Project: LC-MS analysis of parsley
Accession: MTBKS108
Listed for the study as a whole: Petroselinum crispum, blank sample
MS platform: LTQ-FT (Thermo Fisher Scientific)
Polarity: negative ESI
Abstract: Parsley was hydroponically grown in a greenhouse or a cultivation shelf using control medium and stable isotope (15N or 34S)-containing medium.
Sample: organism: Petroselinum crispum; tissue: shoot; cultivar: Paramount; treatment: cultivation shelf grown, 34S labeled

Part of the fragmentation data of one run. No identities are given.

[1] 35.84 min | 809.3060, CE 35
325.0843   19; 351.3630   4; 483.3589   100

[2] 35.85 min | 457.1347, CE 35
160.9374   5; 163.0427   100; 205.0576   12; 325.2180   15; 411.2409   8

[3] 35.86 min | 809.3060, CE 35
325.1010   20; 483.3416   100; 484.4676   24

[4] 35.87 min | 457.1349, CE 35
163.0806   100; 205.0300   13; 325.1651   14; 411.2610   7

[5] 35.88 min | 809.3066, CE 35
325.1693   22; 483.3331   100; 484.3492   5

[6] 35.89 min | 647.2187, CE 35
234.9680   12; 301.0172   8; 428.2146   6; 445.2381   100; 449.2374   20; 531.3430   14
605.3627   25; 611.2910   15; 616.5731   11; 628.3578   12

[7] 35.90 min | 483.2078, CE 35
156.9389   17; 160.8351   24; 174.9210   41; 307.2334   100; 365.2696   13; 403.3651   27
423.3318   83; 437.2331   30; 447.1788   21; 465.2496   94

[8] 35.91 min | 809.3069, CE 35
325.1902   19; 483.3377   100; 484.3095   7

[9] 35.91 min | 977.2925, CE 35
483.1494   52; 484.5238   21; 552.5182   33; 584.3075   26; 651.5135   31; 818.7720   20
891.3467   100; 933.3209   26; 958.7527   23; 959.6482   81

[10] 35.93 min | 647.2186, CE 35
359.6639   59; 409.1297   23; 411.3708   12; 431.3154   13; 445.3251   24; 449.5116   58
493.4123   18; 531.3638   16; 628.5950   18; 629.6068   100

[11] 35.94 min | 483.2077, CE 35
156.9887   22; 161.0638   29; 174.8788   34; 307.2112   100; 365.2977   9; 403.2820   26
423.3423   64; 437.4000   11; 447.2717   24; 465.3633   92

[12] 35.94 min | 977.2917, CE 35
388.3143   14; 484.2606   27; 493.2896   33; 770.8403   25; 778.3120   25; 783.4316   21
854.2999   17; 933.0059   100; 954.8621   62; 959.4363   22

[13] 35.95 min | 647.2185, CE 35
189.1298   41; 203.0088   27; 299.1512   34; 431.4005   38; 443.3578   92; 470.8754   95
485.0026   70; 545.3496   50; 602.5056   36; 619.5353   100

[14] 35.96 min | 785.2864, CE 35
325.1881   100; 459.2624   48

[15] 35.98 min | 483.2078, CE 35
160.9439   29; 174.9786   20; 307.2561   100; 365.3845   18; 377.1995   14; 403.2698   14
423.3268   70; 437.2426   10; 447.1235   20; 465.4021   84

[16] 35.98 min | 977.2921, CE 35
483.3124   24; 484.4597   39; 493.5361   28; 602.7469   18; 801.6992   20; 849.0118   100
933.0035   35; 946.7018   33; 955.1398   16; 959.5106   29

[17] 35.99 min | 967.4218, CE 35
457.2472   4; 483.2861   100; 507.3021   4; 508.3689   5; 659.2966   5

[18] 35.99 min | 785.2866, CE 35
325.0995   100; 459.2976   51

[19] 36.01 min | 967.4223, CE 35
483.3013   100; 507.3725   7; 640.4317   6

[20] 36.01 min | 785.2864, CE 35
325.0809   100; 459.3221   40

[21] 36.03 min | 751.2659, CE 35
301.0905   48; 325.0977   100; 414.2129   12; 425.2396   32; 571.2868   30; 589.2855   58
679.5190   14; 707.2972   54; 717.4334   13; 733.4086   96

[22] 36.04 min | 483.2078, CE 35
156.8720   20; 160.9115   22; 174.9857   42; 307.2041   100; 403.2887   16; 423.2632   76
424.2190   19; 447.2899   14; 465.2664   98; 466.3206   17

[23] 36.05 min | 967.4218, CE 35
481.2839   6; 483.3315   100; 507.3333   10; 508.3657   8; 640.4747   11; 791.1769   5

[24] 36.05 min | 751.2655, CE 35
301.0604   45; 325.1559   100; 335.3837   16; 425.2099   40; 571.5478   37; 589.4054   26
590.5464   19; 707.4861   21; 733.3297   73; 734.4564   18

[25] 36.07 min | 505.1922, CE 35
445.2642   7; 459.2113   100; 487.3336   8

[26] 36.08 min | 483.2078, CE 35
156.9806   13; 160.9949   20; 174.9283   43; 307.1640   100; 365.2569   14; 403.3068   17
423.2244   79; 424.3233   21; 465.3316   71; 466.3900   15

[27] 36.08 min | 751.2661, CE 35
293.3224   17; 301.1065   69; 302.0250   16; 325.1199   85; 357.1808   19; 425.1852   62
589.5361   29; 689.5791   25; 691.8065   17; 733.4391   100

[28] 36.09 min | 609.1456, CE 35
285.0718   17; 447.1187   100; 489.2172   14

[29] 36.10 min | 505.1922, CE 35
445.3193   7; 459.2581   100; 487.2657   8

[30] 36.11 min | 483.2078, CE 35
157.0020   16; 161.0082   14; 174.9818   40; 307.1972   100; 365.3441   24; 403.3762   19
423.2718   85; 424.2868   14; 465.3347   99; 466.3472   20

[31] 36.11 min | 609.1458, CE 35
285.1133   16; 447.1533   100; 489.2418   13

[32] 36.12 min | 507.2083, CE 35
156.9419   9; 175.0235   32; 325.0958   100; 389.3652   14; 401.1198   10; 447.3376   66
460.2863   69; 461.3568   51; 471.3753   10; 489.2901   74

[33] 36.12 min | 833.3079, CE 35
483.3807   5; 484.3472   7; 505.4578   34; 506.4256   38; 507.2892   100; 525.2892   16
669.3920   77; 789.2200   9; 814.7044   6; 815.5600   7

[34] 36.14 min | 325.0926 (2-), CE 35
119.0686   7; 162.9957   100

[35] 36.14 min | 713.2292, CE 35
325.1289   12; 387.2473   100

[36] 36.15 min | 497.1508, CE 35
335.1805   7; 453.3272   100

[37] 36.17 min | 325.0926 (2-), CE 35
118.9726   7; 162.9915   100

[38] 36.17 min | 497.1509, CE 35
335.2068   6; 453.2474   100

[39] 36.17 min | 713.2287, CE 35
325.1774   9; 387.1970   100

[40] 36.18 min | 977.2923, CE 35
425.1736   16; 483.2905   21; 493.4951   17; 796.1410   12; 813.6790   14; 911.5177   20
934.5071   53; 942.6323   56; 954.5220   78; 960.6182   100

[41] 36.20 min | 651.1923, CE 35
325.0724   100

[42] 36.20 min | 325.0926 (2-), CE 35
119.0372   6; 162.9607   100

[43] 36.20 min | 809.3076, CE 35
325.1859   19; 326.3016   10; 445.0995   11; 481.1323   29; 482.1821   20; 483.3835   100
601.2226   8; 719.2182   8; 765.3580   14; 791.4101   17

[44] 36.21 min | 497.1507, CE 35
335.1796   10; 453.3245   100

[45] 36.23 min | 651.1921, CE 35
325.1991   100

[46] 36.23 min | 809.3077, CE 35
272.0834   10; 325.2058   41; 383.1586   6; 482.3621   30; 483.3304   100; 541.2939   7
633.4693   9; 722.4302   12; 765.2151   28; 791.4411   22

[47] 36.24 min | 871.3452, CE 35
483.2861   100; 506.2740   8; 507.2413   40; 514.2136   5; 544.5011   7; 545.3161   23
660.4375   6; 695.4184   6; 809.6550   10; 852.3780   16

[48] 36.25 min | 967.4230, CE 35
483.3854   100; 484.3360   81; 513.1013   31; 558.2713   26; 642.1876   25; 659.6371   30
693.8943   19; 946.5212   33; 949.1391   24; 950.7172   26

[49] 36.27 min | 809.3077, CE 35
325.2363   19; 461.0684   13; 482.3579   76; 483.3650   100; 609.2490   22; 617.5060   24
694.8002   17; 765.4151   39; 791.4581   58; 792.2150   14

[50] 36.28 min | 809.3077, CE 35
467.3849   19; 484.4273   32; 581.9142   19; 605.0873   26; 676.6077   23; 677.6031   43
694.4856   27; 774.4841   19; 791.4910   100; 792.5176   63

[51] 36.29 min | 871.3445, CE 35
483.4265   100; 507.1363   19; 543.6516   10; 545.2756   8; 596.6223   7; 659.3579   8
677.2892   6; 751.5418   8; 827.3911   8; 852.3820   11

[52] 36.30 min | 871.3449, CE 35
483.3213   100; 827.4810   6; 852.6854   5; 853.4915   6

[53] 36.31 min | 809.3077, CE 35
484.3654   40; 580.8005   23; 659.6874   22; 676.7081   37; 677.9090   42; 678.7298   22
694.5828   90; 695.7685   31; 791.4150   93; 792.6714   100

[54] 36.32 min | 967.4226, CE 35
483.2930   100

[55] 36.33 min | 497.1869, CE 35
173.1387   13; 275.1521   8; 335.1537   33; 453.2625   100

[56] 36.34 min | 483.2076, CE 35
156.9405   20; 160.9489   21; 175.0325   37; 307.2770   100; 365.3372   18; 403.3304   32
423.3424   100; 437.2256   80; 447.3864   37; 465.3590   80

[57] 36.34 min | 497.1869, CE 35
173.0890   16; 275.0879   9; 335.1527   39; 453.2781   100

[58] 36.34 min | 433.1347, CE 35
178.9874   19; 271.1808   6; 386.0290   5; 387.1779   100; 414.3455   7

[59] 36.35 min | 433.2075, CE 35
179.0695   8; 387.1484   100

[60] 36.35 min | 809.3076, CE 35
660.3981   16; 676.5943   28; 677.5783   30; 678.5053   15; 694.6716   65; 695.7960   15
775.5840   12; 791.4281   100; 792.4525   64; 793.5050   17

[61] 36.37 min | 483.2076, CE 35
142.9763   10; 157.0668   20; 160.9553   17; 174.9701   18; 307.2827   100; 403.3674   12
423.3525   54; 437.2443   59; 447.3454   21; 465.4048   59

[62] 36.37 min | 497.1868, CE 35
173.1045   16; 275.1603   10; 335.1951   37; 453.2328   100

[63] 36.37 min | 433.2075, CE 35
178.9625   8; 387.1230   100

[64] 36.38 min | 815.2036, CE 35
283.1778   5; 284.0188   18; 285.1420   25; 299.0749   21; 327.0549   14; 357.1031   6
591.2849   5; 609.3111   100; 623.2487   4; 689.2927   5

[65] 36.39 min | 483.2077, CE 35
157.0146   16; 160.8579   11; 174.9777   27; 307.1287   69; 365.3394   8; 403.1001   8
421.1381   7; 423.3021   67; 437.3403   100; 465.3391   63

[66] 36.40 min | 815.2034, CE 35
283.9801   26; 285.1629   24; 299.1642   18; 327.0667   12; 339.1788   4; 357.1880   4
515.3066   5; 609.2731   100; 689.2338   6

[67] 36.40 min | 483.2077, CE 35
161.0840   38; 175.1085   14; 189.1057   75; 203.1075   27; 305.1843   100; 323.2639   16
424.2745   10; 439.3158   12; 457.2845   11; 467.2631   20

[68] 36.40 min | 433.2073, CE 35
137.1837   12; 161.1066   8; 178.9454   37; 253.1427   9; 269.2554   12; 270.2352   6
271.2486   19; 343.3926   5; 387.1485   100; 415.1462   12

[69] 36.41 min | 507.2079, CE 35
461.2609   100

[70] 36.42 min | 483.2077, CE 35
161.0110   36; 175.1224   9; 189.1045   81; 203.0239   32; 305.2056   100; 323.1472   21
438.3874   8; 439.3458   10; 457.2520   10; 467.3958   24

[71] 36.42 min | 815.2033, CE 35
284.0523   25; 285.0675   27; 299.1460   25; 327.1719   19; 357.1272   4; 591.3527   9
609.2435   100; 689.3226   6; 797.2962   4

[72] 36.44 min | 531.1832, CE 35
287.3051   26; 327.2567   82; 369.1895   100; 441.3251   34; 445.1283   28; 449.2624   20
469.0037   20; 473.2138   54; 487.3605   26; 513.3159   22

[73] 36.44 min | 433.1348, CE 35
252.1570   69; 270.2608   100; 271.3307   92; 285.1857   31; 345.2243   35; 347.1764   30
387.4151   50; 388.3719   32; 389.3152   43; 415.4014   54

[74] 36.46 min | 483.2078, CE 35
161.0939   37; 175.0726   11; 189.1110   85; 203.0950   36; 221.0577   12; 305.1577   100
323.2694   20; 439.3910   13; 457.3422   10; 467.2443   29

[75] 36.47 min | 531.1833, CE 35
165.0572   36; 327.1537   100; 369.2129   71; 413.2792   18; 431.3505   14; 449.3054   16
473.0421   63; 485.3149   26; 487.2607   50; 513.2210   24

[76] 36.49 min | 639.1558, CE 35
315.1590   12; 477.1990   100; 519.1826   10

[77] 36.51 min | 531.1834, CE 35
327.3218   71; 369.2378   42; 413.2794   42; 444.9216   17; 471.2644   26; 473.1565   84
485.0326   24; 487.0208   100; 489.2445   15; 516.1015   41

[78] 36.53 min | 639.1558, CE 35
315.2128   13; 316.1512   5; 477.2239   100; 478.1987   60; 519.1747   9; 520.1609   6

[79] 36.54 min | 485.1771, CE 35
161.1265   34; 189.0325   79; 203.0760   32; 221.0881   12; 305.1454   100; 306.2604   17
323.1614   20; 457.2062   8; 467.2225   30; 468.2722   7

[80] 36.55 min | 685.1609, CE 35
353.2609   27; 510.4384   21; 523.2083   39; 593.3517   24; 594.2263   47; 614.4832   25
641.4503   49; 649.3055   20; 667.3134   100; 668.6180   27

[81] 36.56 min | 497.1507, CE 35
173.0255   28; 245.1137   5; 275.1093   20; 335.1507   74; 453.2633   100

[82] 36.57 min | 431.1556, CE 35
136.8804   100; 191.1802   18; 267.2395   18; 269.2179   33; 270.0800   17; 298.9532   19
311.1889   16; 371.2938   21; 383.3894   28; 411.2589   27

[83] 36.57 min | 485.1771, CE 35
161.0047   43; 188.9888   78; 190.0571   13; 203.0356   34; 204.1670   9; 305.1594   100
306.2279   23; 323.1818   22; 457.2007   11; 467.2284   27

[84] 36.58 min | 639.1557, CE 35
315.1443   15; 316.1270   7; 477.2286   100; 478.2062   82; 519.1660   10; 520.1923   7

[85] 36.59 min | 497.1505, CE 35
173.0091   32; 244.9788   6; 275.1884   24; 335.1045   83; 453.2503   100

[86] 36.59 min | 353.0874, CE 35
179.0964   5; 190.9872   100

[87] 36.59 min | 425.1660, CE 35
161.0607   7; 243.0612   100; 293.2208   8; 323.2225   43; 379.1649   44; 407.2858   15

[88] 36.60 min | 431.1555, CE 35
137.0404   100; 179.0576   18; 269.0707   12; 299.0762   12; 311.1857   12; 315.1639   19
351.3582   12; 385.1828   10; 387.2037   24; 413.3405   12

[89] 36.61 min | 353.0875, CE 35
179.0355   4; 191.0357   100

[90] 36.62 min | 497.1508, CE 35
173.1067   40; 245.0436   7; 275.1368   27; 335.1877   100; 453.3622   76

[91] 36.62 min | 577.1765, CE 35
275.0031   52; 411.3549   54; 433.3728   54; 445.3879   49; 533.4919   61; 535.0571   39
540.8276   41; 558.2906   75; 559.4738   45; 567.9872   100

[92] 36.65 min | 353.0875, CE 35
191.0314   100

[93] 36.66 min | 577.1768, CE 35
207.1365   21; 368.8049   21; 371.0478   20; 429.4129   34; 459.4944   27; 491.2990   20
531.1382   54; 533.3073   100; 545.2235   24; 562.4276   33

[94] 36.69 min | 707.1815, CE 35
353.1238   46; 383.3563   13; 477.2366   18; 543.2060   14; 617.1461   22; 619.3163   24
620.2051   15; 625.5073   21; 639.2589   42; 689.4057   100

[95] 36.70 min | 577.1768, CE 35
275.2071   48; 362.0619   34; 429.2232   32; 431.5302   43; 433.2205   47; 461.3935   46
532.3786   44; 534.5170   58; 558.2088   100; 559.3897   81

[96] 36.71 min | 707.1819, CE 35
353.2243   100; 545.5056   8; 619.3484   25; 620.4367   20; 629.2186   9; 639.3520   28
647.3480   7; 665.1734   11; 688.8834   14; 689.5078   45

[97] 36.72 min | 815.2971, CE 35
283.9655   29; 285.1655   22; 299.1002   33; 327.1208   20; 353.2418   45; 609.2505   100
610.3080   38; 611.3913   14; 771.4063   14; 797.3023   12

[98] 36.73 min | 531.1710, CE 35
413.0640   6; 431.3018   8; 473.1311   15; 487.1981   100; 513.3023   16

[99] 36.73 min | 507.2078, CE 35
461.4735   46; 462.4229   100; 489.2462   5

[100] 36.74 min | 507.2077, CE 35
461.2640   100

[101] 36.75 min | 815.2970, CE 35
284.1376   19; 285.0782   21; 299.1630   34; 353.2830   54; 609.3448   100; 610.3728   15
611.1446   14; 689.3268   16; 796.4421   13; 797.3462   13

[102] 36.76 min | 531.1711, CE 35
413.0972   10; 431.2732   10; 473.0179   7; 485.2254   9; 487.1037   100; 513.2606   20

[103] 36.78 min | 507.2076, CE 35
461.2709   100

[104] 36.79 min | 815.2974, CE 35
284.1056   21; 285.1427   19; 299.1969   24; 327.2050   20; 353.1436   92; 609.2516   100
610.2677   15; 611.2185   26; 771.4066   14; 796.5556   18

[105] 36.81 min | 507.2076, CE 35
461.2695   100

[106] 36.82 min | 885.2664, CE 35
353.1861   100; 838.2280   9; 839.2778   4

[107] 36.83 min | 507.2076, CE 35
156.9767   13; 239.1806   12; 419.8789   11; 426.2216   16; 448.1202   16; 461.2480   39
462.2677   100; 464.1383   27; 478.3154   11; 490.5013   20

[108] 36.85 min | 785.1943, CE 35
267.1388   5; 283.9789   25; 285.0762   28; 297.1673   4; 299.1640   22; 327.1581   14
357.1580   5; 591.2955   7; 609.2449   100; 659.3012   6

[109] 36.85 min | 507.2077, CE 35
462.3006   100; 478.4622   6

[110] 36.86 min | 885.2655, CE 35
353.1509   100; 785.2095   5; 838.2823   10; 839.1560   15; 867.3934   8

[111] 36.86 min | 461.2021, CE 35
148.8434   11; 160.8816   6; 191.0880   11; 233.0399   38; 263.1896   4; 293.1735   100
299.2092   5; 443.4081   9

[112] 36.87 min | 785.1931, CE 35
267.1257   4; 284.0419   24; 285.0403   23; 299.1589   21; 327.1486   13; 357.1712   5
591.2163   6; 609.2249   100; 659.1546   5

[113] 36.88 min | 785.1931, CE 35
267.1240   6; 284.0167   26; 285.0791   39; 299.1031   24; 327.1673   14; 357.1080   7
591.3376   7; 609.2961   100; 610.3481   38; 659.2371   7

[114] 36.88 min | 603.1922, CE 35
413.2775   11; 431.2088   100; 585.3375   19

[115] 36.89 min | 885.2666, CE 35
353.1516   100; 838.0385   7; 839.1649   22

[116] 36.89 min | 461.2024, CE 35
148.9751   7; 191.0398   10; 233.0552   29; 263.1704   5; 293.1865   100; 443.1732   9

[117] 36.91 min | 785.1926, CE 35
267.0548   4; 284.0941   28; 285.0739   28; 299.1706   27; 327.1422   15; 357.2046   4
591.1804   8; 609.2477   100; 659.3439   5

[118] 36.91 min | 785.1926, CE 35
284.0877   23; 285.1045   39; 286.1721   6; 299.0856   28; 327.0904   16; 339.2327   5
591.2875   6; 609.2986   100; 610.3232   39; 659.2261   6
